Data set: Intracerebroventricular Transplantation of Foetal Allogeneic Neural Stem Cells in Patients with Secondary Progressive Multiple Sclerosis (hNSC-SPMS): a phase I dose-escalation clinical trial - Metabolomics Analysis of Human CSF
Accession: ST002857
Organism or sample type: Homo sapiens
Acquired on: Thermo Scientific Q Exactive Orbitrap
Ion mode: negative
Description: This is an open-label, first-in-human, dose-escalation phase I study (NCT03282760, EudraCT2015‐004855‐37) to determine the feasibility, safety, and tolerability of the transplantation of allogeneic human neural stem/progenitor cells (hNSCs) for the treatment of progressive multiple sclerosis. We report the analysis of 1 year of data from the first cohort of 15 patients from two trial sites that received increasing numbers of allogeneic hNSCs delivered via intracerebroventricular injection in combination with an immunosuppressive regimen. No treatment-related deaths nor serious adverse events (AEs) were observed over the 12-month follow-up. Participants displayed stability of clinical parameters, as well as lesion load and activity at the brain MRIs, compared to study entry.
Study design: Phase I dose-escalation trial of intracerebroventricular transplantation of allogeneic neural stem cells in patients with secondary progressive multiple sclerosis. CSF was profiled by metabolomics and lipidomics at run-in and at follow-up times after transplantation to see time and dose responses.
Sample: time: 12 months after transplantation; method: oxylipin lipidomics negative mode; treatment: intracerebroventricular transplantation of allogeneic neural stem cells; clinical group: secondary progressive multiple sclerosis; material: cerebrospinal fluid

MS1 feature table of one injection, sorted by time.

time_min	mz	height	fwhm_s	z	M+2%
5.12	525.042	3.2e4	2	-	-
5.12	691.399	3.0e4	1	-	-
5.12	389.059	2.9e4	2	-	-
5.12	448.047	2.4e4	2	-	-
5.12	342.960	2.3e4	4	-	-
5.12	275.971	2.0e4	1	-	-
5.12	315.058	1.8e5	2	-	-
5.12	659.027	1.6e5	3	1	34
5.12	647.109	1.1e5	3	1	64
5.12	725.323	6.5e4	3	1	-
5.12	316.075	4.4e4	3	-	-
5.12	576.997	4.3e4	2	-	-
5.12	701.164	3.4e4	3	-	-
5.12	317.054	2.9e4	2	-	-
5.12	689.092	2.8e4	3	-	-
5.12	642.017	2.7e4	3	-	-
5.12	739.339	2.2e4	1	-	-
5.12	624.108	2.1e4	4	-	-
5.13	639.127	2.1e4	5	-	-
5.14	373.063	1.2e5	3	-	-
5.14	415.147	3.2e4	3	-	-
5.14	257.212	2.0e4	8	-	-
5.15	583.256	2.1e5	3	1	9
5.15	333.138	8.5e4	2	-	-
5.15	369.141	7.9e4	3	1	-
5.15	605.239	3.6e4	3	1	-
5.15	581.241	2.7e4	2	-	-
5.15	583.029	2.0e4	3	-	-
5.17	613.076	5.9e4	4	1	39
5.17	553.037	3.1e4	4	1	33
5.18	573.091	4.3e4	3	-	-
5.18	351.221	2.3e4	2	-	-
5.19	363.221	4.8e4	3	-	-
5.20	597.081	2.1e5	2	1	33
5.20	271.228	9.1e4	3	1	-
5.20	643.086	7.1e4	2	1	42
5.20	431.123	4.4e4	8	1	-
5.20	633.058	3.4e4	2	1	56
5.20	477.370	2.7e4	2	-	-
5.20	559.039	6.3e4	2	1	57
5.20	569.067	4.7e4	2	1	-
5.20	433.011	4.4e4	3	1	29
5.20	299.259	4.0e4	4	-	-
5.20	451.023	2.8e4	2	-	-
5.20	353.216	2.0e4	6	-	-
5.20	355.286	2.0e4	2	-	-
5.22	733.137	1.2e5	3	1	52
5.22	531.317	5.2e4	3	1	-
5.22	723.108	2.9e4	2	1	79
5.24	388.061	9.2e4	3	-	-
5.24	694.431	7.9e4	4	-	-
5.24	389.058	5.2e4	2	-	-
5.25	576.089	2.1e4	2	-	-
5.26	515.051	2.6e4	2	-	-
5.26	436.283	2.4e4	2	-	-
5.26	451.059	4.6e4	2	-	-
5.27	321.210	1.7e5	3	-	-
5.27	599.059	8.1e4	1	-	-
5.27	185.118	5.2e4	25	-	-
5.28	223.677	1.2e5	3	-	-
5.28	103.039	1.2e5	6	-	-
5.29	150.988	2.0e5	3	-	-
5.29	598.130	1.7e5	3	-	-
5.29	243.035	1.6e5	3	-	-
5.29	159.975	1.6e5	4	-	-
5.29	780.073	9.7e4	4	-	-
5.29	136.047	2.6e5	3	-	-
5.29	639.182	2.0e5	2	-	-
5.29	167.019	1.9e5	4	-	-
5.29	162.892	6.0e4	15	-	-
5.30	206.996	2.9e5	3	-	-
5.30	242.039	1.6e5	3	-	-
5.30	221.048	1.5e5	3	-	-
5.30	301.041	1.5e5	4	-	-
5.30	133.068	1.3e5	3	-	-
5.30	118.961	8.8e4	3	-	-
5.30	659.027	1.1e5	4	-	-
5.31	165.261	1.8e5	3	-	-
5.31	164.818	1.3e5	3	-	-
5.31	240.664	1.1e5	2	-	-
5.31	239.670	1.1e5	2	-	-
5.31	436.082	1.0e5	4	-	-
5.31	224.672	9.8e4	2	-	-
5.31	643.140	9.3e4	2	-	-
5.32	509.064	2.7e5	3	-	-
5.32	449.312	1.6e5	2	-	-
5.32	140.071	1.5e5	3	-	-
5.32	248.960	1.1e5	4	-	-
5.32	391.019	2.0e5	3	-	-
5.32	599.114	1.5e5	2	-	-
5.32	377.003	1.3e5	2	-	-
5.32	511.062	1.3e5	2	-	-
5.32	531.046	1.1e5	3	-	-
5.32	381.053	9.1e4	2	-	-
5.32	117.927	9.0e4	5	-	-
5.32	387.097	8.8e4	3	-	-
5.32	189.007	8.0e4	10	-	-
5.32	164.820	6.2e4	3	-	-
5.32	576.072	5.7e4	2	-	-
5.32	151.050	4.0e4	18	-	-
5.33	567.089	3.0e5	3	1	44
5.33	729.179	8.7e4	9	1	-
5.33	297.244	7.9e4	3	-	-
5.33	185.118	6.9e4	3	-	-
5.33	323.221	4.3e4	2	-	-
5.33	159.978	3.5e4	2	-	-
5.33	495.048	9.3e4	3	-	-
5.33	607.470	8.2e4	3	-	-
5.33	517.030	7.3e4	1	-	-
5.33	649.089	6.1e4	3	-	-
5.34	433.011	1.3e5	2	-	-
5.34	378.276	9.1e4	17	-	-
5.34	312.172	7.1e4	5	-	-
5.34	451.023	6.0e4	2	-	-
5.34	141.066	3.4e4	16	-	-
5.34	128.034	2.9e4	9	-	-
5.34	595.101	1.2e5	3	1	-
5.34	282.995	7.5e4	4	-	-
5.34	171.027	6.7e4	16	-	-
5.34	171.102	5.8e4	18	-	-
5.34	126.055	5.5e4	18	-	-
5.34	302.023	3.9e4	2	-	-
5.34	201.113	2.5e4	1	-	-
5.34	127.036	2.4e4	4	-	-
5.35	301.023	2.4e5	3	-	-
5.35	431.032	1.8e5	6	1	-
5.35	213.149	5.1e4	17	-	-
5.35	121.028	4.9e4	3	-	-
5.35	731.176	3.4e4	1	-	-
5.35	102.955	2.9e4	16	-	-
5.36	557.059	3.9e4	3	1	-
5.37	600.115	4.3e4	3	-	-
5.37	433.029	3.7e4	4	-	-
5.37	658.158	2.5e4	11	1	-
5.37	204.940	2.3e4	9	-	-
5.37	568.362	4.1e4	2	-	-
5.37	425.053	2.3e4	3	-	-
5.38	525.079	3.4e4	2	-	-
5.38	599.321	3.0e4	4	-	-
5.38	167.082	2.0e4	16	-	-
5.39	509.064	2.7e5	2	1	24
5.39	589.087	1.6e5	3	1	62
5.39	391.020	1.4e5	2	1	18
5.39	531.046	1.3e5	2	1	26
5.39	553.109	1.0e5	2	1	30
5.39	433.066	8.5e4	2	1	15
5.39	467.052	6.0e4	2	-	-
5.39	437.025	5.2e4	2	1	-
5.39	535.098	4.5e4	4	1	58
5.39	318.980	4.4e4	2	-	-
5.39	660.028	4.3e4	5	-	-
5.39	491.090	3.4e4	3	1	-
5.39	616.104	2.9e4	2	-	-
5.39	601.112	2.8e4	4	-	-
5.39	593.082	2.4e4	2	-	-
5.39	689.030	2.2e4	2	-	-
5.40	667.048	2.7e5	2	1	38
5.40	713.053	1.0e5	3	1	42
5.40	643.141	5.4e4	2	1	44
5.40	735.036	4.7e4	2	1	43
5.40	453.162	3.8e4	3	1	-
5.40	576.997	3.6e4	2	1	-
5.40	683.093	2.5e4	2	-	-
5.40	418.958	1.7e5	2	1	21
5.40	689.093	8.1e4	2	1	43
5.40	759.043	7.8e4	3	1	55
5.40	662.056	5.1e4	2	1	41
5.40	527.020	3.6e4	2	1	-
5.40	657.020	2.1e4	2	-	-
5.41	643.086	2.9e4	2	-	-
5.43	439.283	4.9e4	3	1	-
5.43	121.039	3.3e4	16	-	-
5.43	216.124	2.4e4	15	-	-
5.43	271.228	1.8e5	3	1	-
5.44	595.102	2.7e5	3	1	32
5.44	433.011	2.0e5	3	1	23
5.44	649.089	1.6e5	3	1	65
5.44	451.023	1.3e5	3	1	22
5.44	505.051	5.6e4	4	1	31
5.44	591.050	5.2e4	3	1	38
5.44	489.278	4.1e4	4	1	-
5.44	773.095	3.6e4	3	-	-
5.44	774.096	3.2e4	3	1	-
5.44	676.108	2.6e4	2	-	-
5.45	493.070	1.1e5	5	1	22
5.45	573.090	4.4e4	2	1	52
5.45	537.114	4.1e4	2	-	-
5.45	569.067	2.6e4	5	1	-
5.45	369.301	2.4e4	2	-	-
5.45	655.068	2.2e4	5	-	-
5.45	659.402	4.1e4	3	1	-
5.45	383.102	2.1e4	2	-	-
5.46	227.201	9.8e4	3	1	-
5.46	295.189	4.1e4	5	-	-
5.46	654.459	2.3e4	4	-	-
5.47	541.142	2.1e4	7	1	-
5.48	490.997	1.9e5	3	1	28
5.48	739.088	1.5e5	2	1	39
5.48	717.105	1.1e5	3	1	48
5.48	649.035	9.1e4	2	1	39
5.48	734.096	7.4e4	3	1	63
5.48	761.132	5.2e4	3	1	41
5.48	641.108	4.1e4	3	1	55
5.48	755.133	3.4e4	3	1	-
5.48	785.092	2.5e4	2	-	-
5.48	307.047	5.4e4	3	-	-
5.48	233.028	5.2e4	3	-	-
5.48	159.009	4.5e4	3	-	-
5.48	222.679	3.4e4	2	-	-
5.49	721.129	1.9e5	3	1	70
5.49	137.026	5.6e4	3	-	-
5.49	653.087	2.8e4	5	1	-
5.49	775.184	2.1e4	2	1	-
5.50	568.362	2.4e5	3	1	8
5.50	224.032	1.1e5	9	-	-
5.50	597.080	4.7e4	3	1	-
5.50	748.148	3.4e4	2	1	32
5.50	685.417	2.9e4	3	-	-
5.50	636.350	2.6e4	2	-	-
5.50	497.093	1.4e5	13	1	57
5.50	343.053	3.6e4	6	-	-
5.50	433.332	2.6e4	2	-	-
5.50	226.007	2.1e4	7	-	-
5.51	691.428	5.5e4	5	1	-
5.51	358.014	3.2e4	4	-	-
5.51	269.034	2.4e4	3	-	-
5.51	283.264	1.7e5	3	-	-
5.51	731.067	8.2e4	4	-	-
5.51	395.220	7.8e4	2	-	-
5.51	732.067	6.2e4	4	1	34
5.51	351.252	3.7e4	3	-	-
5.51	749.077	2.3e4	3	-	-
5.51	641.015	2.0e4	3	-	-
5.52	659.027	1.0e5	3	1	41
5.52	323.221	7.1e4	3	1	-
5.52	256.236	6.2e4	3	-	-
5.52	585.510	4.5e4	3	-	-
5.52	643.086	4.1e4	2	1	-
5.52	299.259	4.1e4	3	-	-
5.52	180.972	3.9e4	17	-	-
5.52	613.542	2.7e4	2	-	-
5.52	475.160	2.6e4	2	-	-
5.52	425.112	2.2e4	2	-	-
5.53	297.244	8.4e4	5	1	-
5.53	352.286	2.3e4	2	-	-
5.53	655.069	5.5e4	2	1	-
5.53	717.444	3.2e4	4	1	-
5.53	155.082	2.8e4	16	-	-
5.53	116.920	2.6e4	11	-	-
5.53	583.027	2.2e4	2	-	-
5.54	613.076	2.2e5	3	1	33
5.54	649.054	5.0e4	2	1	74
5.54	659.082	2.8e4	3	-	-
5.55	301.023	2.8e5	7	-	-
5.55	302.023	4.1e4	3	-	-
5.55	282.995	8.9e4	5	-	-
5.57	490.997	3.2e5	2	1	26
5.57	445.085	3.1e5	3	-	-
5.57	557.060	1.9e5	3	1	68
5.57	739.088	1.9e5	2	1	44
5.57	785.093	9.3e4	2	1	44
5.57	723.128	7.9e4	3	1	-
5.57	649.035	7.1e4	1	1	-
5.57	722.131	5.2e4	2	-	-
5.57	641.108	4.6e4	3	1	35
5.57	759.115	4.0e4	3	1	-
5.57	776.149	4.0e4	2	1	-
5.57	627.056	3.6e4	3	1	-
5.57	653.088	3.1e4	3	-	-
5.57	525.079	3.1e4	3	-	-
5.57	388.098	2.9e4	3	-	-
5.57	740.122	2.5e4	3	-	-
5.57	757.133	2.3e4	2	-	-
5.57	741.121	2.1e4	2	1	-
5.57	761.133	2.5e5	3	1	49
5.57	734.097	1.3e5	3	1	48
5.57	611.115	6.2e4	3	1	25
5.57	755.133	5.2e4	3	-	-
5.57	775.148	4.2e4	3	-	-
5.57	163.061	3.9e4	2	-	-
5.57	159.893	3.4e4	16	-	-
5.57	565.016	2.2e4	4	-	-
5.58	457.317	4.9e4	3	-	-
5.58	775.184	3.6e4	3	1	53
5.58	748.147	2.7e4	2	1	54
5.58	473.306	2.1e4	2	-	-
5.58	657.047	9.0e4	3	1	38
5.59	573.091	8.1e4	2	-	-
5.59	523.062	6.2e4	2	1	-
5.59	429.195	6.1e4	2	1	-
5.59	463.234	5.5e4	16	1	-
5.59	515.052	4.6e4	2	-	-
5.59	173.117	2.7e4	16	-	-
5.59	586.514	2.4e4	2	-	-
5.59	625.130	2.1e4	4	-	-
5.60	537.114	2.6e5	2	1	31
5.60	473.282	1.6e5	3	-	-
5.60	509.010	9.0e4	3	1	-
5.60	407.265	6.7e4	2	-	-
5.60	421.030	6.3e4	2	-	-
5.60	302.985	6.1e4	2	-	-
5.60	376.024	5.9e4	2	-	-
5.60	627.147	5.8e4	2	1	-
5.60	583.119	5.5e4	2	1	-
5.60	519.103	4.8e4	2	-	-
5.60	575.088	4.7e4	2	-	-
5.60	241.217	4.2e4	2	-	-
5.60	377.021	3.6e4	1	-	-
5.60	474.192	3.6e4	2	-	-
5.60	418.959	3.4e4	3	-	-
5.60	281.249	3.2e4	2	-	-
5.60	501.152	3.1e4	2	-	-
5.60	227.165	2.9e4	16	-	-
5.60	472.161	2.8e4	2	-	-
5.60	565.109	2.4e4	1	-	-
5.60	473.160	2.4e4	2	-	-
5.60	667.534	6.8e4	2	-	-
5.60	505.150	4.4e4	2	-	-
5.60	727.085	4.3e4	1	-	-
5.60	504.151	3.9e4	2	-	-
5.60	613.541	2.2e4	2	-	-
5.61	725.088	6.3e4	2	-	-
5.61	112.984	2.6e5	5	-	-
5.61	303.233	2.2e5	2	-	-
5.61	253.217	9.9e4	3	-	-
5.61	139.006	8.7e4	6	-	-
5.62	283.264	2.8e5	3	-	-
5.62	281.016	2.4e5	3	-	-
5.62	549.131	2.0e5	4	1	-
5.62	240.064	1.5e5	1	-	-
5.62	103.039	1.1e5	3	-	-
5.62	284.267	1.1e5	1	-	-
5.62	375.025	2.4e5	3	-	-
5.62	537.133	2.0e5	3	1	-
5.62	461.387	1.5e5	3	-	-
5.62	579.180	1.4e5	3	-	-
5.62	208.976	1.2e5	3	-	-
5.62	537.417	7.4e4	2	-	-
5.62	338.991	7.4e4	2	-	-
5.62	226.987	7.3e4	3	-	-
5.63	633.058	2.4e5	2	-	-
5.63	339.002	2.3e5	2	1	-
5.63	460.838	2.0e5	2	-	-
5.63	525.111	1.8e5	3	-	-
5.63	115.405	1.7e5	3	-	-
5.63	653.090	1.6e5	3	-	-
5.63	393.070	1.3e5	4	-	-
5.63	283.994	9.2e4	3	-	-
5.63	120.942	8.8e4	3	-	-
5.63	355.033	8.8e4	3	-	-
5.63	375.059	8.4e4	3	-	-
5.63	191.019	8.2e4	22	-	-
5.63	524.110	3.2e5	3	-	-
5.63	685.171	2.9e5	2	1	-
5.63	431.123	2.7e5	3	-	-
5.63	639.128	2.6e5	3	1	-
5.63	566.163	2.4e5	3	-	-
5.63	120.825	2.0e5	3	-	-
5.63	448.082	1.9e5	1	-	-
5.63	635.055	1.8e5	2	-	-
5.63	120.960	8.3e4	3	-	-
5.63	134.893	8.2e4	6	-	-
5.64	529.104	1.8e5	3	-	-
5.64	575.108	9.0e4	4	-	-
5.65	495.048	9.6e4	2	-	-
5.65	449.044	2.1e5	3	-	-
5.65	525.077	1.5e5	1	-	-
5.65	491.091	1.4e5	2	-	-
5.65	377.003	1.3e5	1	-	-
5.65	506.938	7.4e4	3	-	-
5.66	436.083	1.0e5	3	-	-
5.66	506.920	1.2e5	2	-	-
5.68	725.087	2.2e5	2	1	88
5.68	367.264	7.3e4	3	-	-
5.68	707.076	2.3e5	2	1	77
5.68	164.817	2.3e5	2	-	-
5.68	312.497	2.3e5	2	-	-
5.68	509.010	1.6e5	1	-	-
5.68	223.376	1.3e5	2	-	-
5.68	239.446	1.3e5	2	-	-
5.68	301.041	1.2e5	2	-	-
5.68	717.106	1.1e5	2	-	-
5.68	656.911	9.5e4	2	-	-
5.68	583.028	7.2e4	2	-	-
5.68	238.672	6.5e4	2	-	-
5.68	719.105	6.2e4	2	-	-
5.68	222.679	5.6e4	3	-	-
5.69	433.103	2.9e5	2	1	-
5.69	300.043	2.3e5	2	-	-
5.69	136.047	2.0e5	2	-	-
5.69	581.050	2.0e5	2	1	-
5.69	285.065	1.9e5	2	-	-
5.69	225.007	1.8e5	2	-	-
5.69	167.019	1.7e5	2	-	-
5.69	211.046	1.5e5	2	-	-
5.69	210.066	1.2e5	2	-	-
5.69	301.006	1.0e5	2	-	-
5.69	238.676	1.0e5	2	-	-
5.69	222.683	9.9e4	2	-	-
5.69	490.998	9.8e4	2	-	-
